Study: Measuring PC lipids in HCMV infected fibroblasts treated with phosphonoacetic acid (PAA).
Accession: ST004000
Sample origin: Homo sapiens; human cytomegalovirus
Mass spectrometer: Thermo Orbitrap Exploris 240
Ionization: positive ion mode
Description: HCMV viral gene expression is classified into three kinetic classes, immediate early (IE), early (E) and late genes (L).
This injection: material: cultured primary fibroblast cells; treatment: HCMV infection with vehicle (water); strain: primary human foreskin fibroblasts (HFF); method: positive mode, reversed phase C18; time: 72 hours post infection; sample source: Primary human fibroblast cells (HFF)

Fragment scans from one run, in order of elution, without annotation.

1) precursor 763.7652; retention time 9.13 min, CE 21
mass/charge	abundance
578.524	21
184.073	23
102.128	999

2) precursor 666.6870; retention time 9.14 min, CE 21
mass/charge	abundance
631.566	429
610.401	59
593.598	36
565.563	143
554.338	48
553.336	41
548.046	32
498.275	44
497.266	35
412.280	32
389.837	26
367.322	52
365.305	389
341.305	396
339.290	84
327.337	62
316.318	27
311.294	90
309.328	33
291.268	33
231.833	28
224.944	27
144.861	30
102.128	999
82.068	29
74.096	34

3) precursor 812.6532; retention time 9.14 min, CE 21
mass/charge	abundance
812.645	954
795.659	38
789.059	40
671.633	105
628.536	66
627.531	125
605.552	200
474.371	121
449.399	60
423.383	435
421.366	136
390.276	108
339.289	274
207.998	587
184.073	999

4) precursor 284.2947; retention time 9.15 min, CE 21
mass/charge	abundance
284.295	999
284.056	12

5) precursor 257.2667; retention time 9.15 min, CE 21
mass/charge	abundance
257.267	999
196.005	14
195.012	27
70.931	7
69.000	9
57.070	10
57.032	8

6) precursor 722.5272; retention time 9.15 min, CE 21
mass/charge	abundance
664.458	965
642.834	109
628.552	102
625.521	106
608.394	999
607.393	281
552.333	639
551.331	205
496.269	280
495.267	110
492.583	97
239.304	94
221.158	89
202.170	98
102.128	524

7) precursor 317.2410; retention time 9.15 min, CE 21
mass/charge	abundance
289.808	102
247.849	100
102.128	999
77.074	115
64.082	91
58.025	100

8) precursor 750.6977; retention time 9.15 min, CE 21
mass/charge	abundance
102.128	46
88.112	999

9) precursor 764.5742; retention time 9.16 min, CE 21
mass/charge	abundance
764.574	387
102.128	999

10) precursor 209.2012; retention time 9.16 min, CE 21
mass/charge	abundance
209.201	999
167.034	8
149.023	45

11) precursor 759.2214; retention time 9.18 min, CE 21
mass/charge	abundance
759.222	999
618.625	52
504.107	78
430.088	90
429.089	80
416.036	78
415.038	66
360.030	38
359.027	51
356.071	49
355.070	101
341.018	61
307.913	36
300.062	100
299.062	277
281.052	90
239.095	49
221.259	43
221.085	56
203.085	161
185.076	41
184.073	973
149.045	86
132.115	33
83.073	34

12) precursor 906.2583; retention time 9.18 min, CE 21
mass/charge	abundance
906.261	143
890.234	50
491.048	42
489.054	45
430.089	625
429.089	768
428.443	38
418.994	51
416.036	121
415.036	93
400.983	50
360.029	265
359.028	485
356.071	622
355.070	999
344.975	60
342.018	166
341.017	433
300.063	178
299.062	387
296.105	42
295.103	117
286.010	40
285.010	101
282.051	95
281.051	214
240.095	113
239.095	368
226.043	51
225.043	319
222.085	150
221.085	442
184.073	131
167.056	65
149.045	268
128.029	39

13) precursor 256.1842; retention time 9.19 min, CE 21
mass/charge	abundance
256.184	999
194.009	57
88.076	8

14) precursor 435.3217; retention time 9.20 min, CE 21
mass/charge	abundance
435.325	999
330.138	286
246.226	254
226.884	320
212.108	306
75.013	268

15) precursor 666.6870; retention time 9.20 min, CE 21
mass/charge	abundance
643.587	129
632.569	142
566.571	153
535.082	76
391.306	81
193.965	77
183.120	78
103.131	169
102.128	999

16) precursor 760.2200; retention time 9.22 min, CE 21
mass/charge	abundance
760.220	232
299.062	42
184.073	999
149.045	21

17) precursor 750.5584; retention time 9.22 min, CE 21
mass/charge	abundance
750.558	574
88.112	999

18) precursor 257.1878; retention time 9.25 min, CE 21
mass/charge	abundance
257.188	999
203.086	72
196.005	20
195.012	28
153.099	14
128.094	15
115.109	14
108.870	14
88.076	18

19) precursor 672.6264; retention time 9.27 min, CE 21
mass/charge	abundance
672.626	999

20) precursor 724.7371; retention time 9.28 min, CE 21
mass/charge	abundance
665.455	97
651.648	579
633.637	999
632.632	169
627.531	75
609.399	187
553.335	89
448.795	85
265.272	327
264.268	480
202.067	143
170.960	81
168.893	75
94.033	91
82.952	78

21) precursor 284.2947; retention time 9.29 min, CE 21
mass/charge	abundance
284.295	999
88.076	6

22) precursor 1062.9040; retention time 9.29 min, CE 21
mass/charge	abundance
1062.904	73
673.629	68
672.626	999
413.266	168

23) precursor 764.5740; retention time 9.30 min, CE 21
mass/charge	abundance
764.574	363
102.128	999

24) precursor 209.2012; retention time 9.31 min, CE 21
mass/charge	abundance
209.201	999
203.086	12
167.034	6
149.023	45

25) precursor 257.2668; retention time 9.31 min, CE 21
mass/charge	abundance
257.267	999
203.085	46
196.006	11
195.013	18
164.113	8
145.955	7
118.125	8
88.038	7

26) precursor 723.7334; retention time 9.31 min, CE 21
mass/charge	abundance
634.639	370
627.533	364
415.472	146
272.335	153
233.989	174
102.128	999
97.939	155

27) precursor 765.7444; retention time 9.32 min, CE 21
mass/charge	abundance
116.107	29
103.131	140
102.128	999

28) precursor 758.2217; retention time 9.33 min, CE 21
mass/charge	abundance
758.222	999
733.970	23
673.629	58
672.628	95
614.626	21
503.107	95
429.089	104
415.036	106
399.418	22
359.027	135
355.072	123
342.997	24
341.018	67
299.062	274
281.051	138
239.095	46
221.084	65
203.085	103
195.789	22
194.168	22
184.073	394
167.056	46
149.045	79
112.913	20
102.128	24
99.884	21

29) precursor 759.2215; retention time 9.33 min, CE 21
mass/charge	abundance
759.222	999
673.631	64
628.940	27
504.110	45
503.105	41
430.089	80
429.088	65
416.038	97
415.038	48
361.988	26
360.031	45
359.029	62
355.069	87
342.020	31
341.018	42
327.342	30
300.062	113
299.062	181
282.050	49
281.051	110
230.239	27
225.043	31
223.124	27
221.083	48
209.910	27
203.947	27
185.076	27
184.073	703
167.055	37
162.155	29
149.045	60
141.045	30

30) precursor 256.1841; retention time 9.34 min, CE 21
mass/charge	abundance
256.184	999
194.009	58
125.107	10

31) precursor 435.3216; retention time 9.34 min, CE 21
mass/charge	abundance
435.325	999
323.166	248
191.015	234
122.856	220
102.069	209

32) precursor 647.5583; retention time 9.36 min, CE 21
mass/charge	abundance
647.557	999

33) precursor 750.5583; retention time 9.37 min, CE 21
mass/charge	abundance
750.558	562
88.112	999

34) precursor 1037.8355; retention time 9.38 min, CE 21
mass/charge	abundance
1037.837	53
648.560	44
647.558	575
414.269	46
413.266	999
301.141	33

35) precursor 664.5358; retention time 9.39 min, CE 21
mass/charge	abundance
664.536	999
646.650	10
608.394	279
607.393	24
553.333	9
552.332	335
551.328	85
496.269	242
495.266	108
440.207	33
439.203	23

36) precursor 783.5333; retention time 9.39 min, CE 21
mass/charge	abundance
783.527	103
648.561	38
647.558	999
158.964	33

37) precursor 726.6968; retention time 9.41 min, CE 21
mass/charge	abundance
319.254	71
203.165	77
196.024	74
184.073	82
103.131	501
102.128	999

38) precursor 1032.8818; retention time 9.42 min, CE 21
mass/charge	abundance
992.993	999
718.299	906
561.152	805
326.772	822
289.012	785
232.124	867

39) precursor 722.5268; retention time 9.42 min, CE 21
mass/charge	abundance
664.455	999
663.451	128
625.517	161
608.393	800
607.393	227
589.353	104
552.332	517
551.328	236
496.270	264
495.264	198
320.731	110
265.307	124
248.242	144
136.055	104
127.047	118
98.919	113
88.112	199

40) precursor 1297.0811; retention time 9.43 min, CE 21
mass/charge	abundance
672.625	999
633.808	247
589.530	300
410.694	282
300.303	278
264.039	294
200.991	246
168.121	273
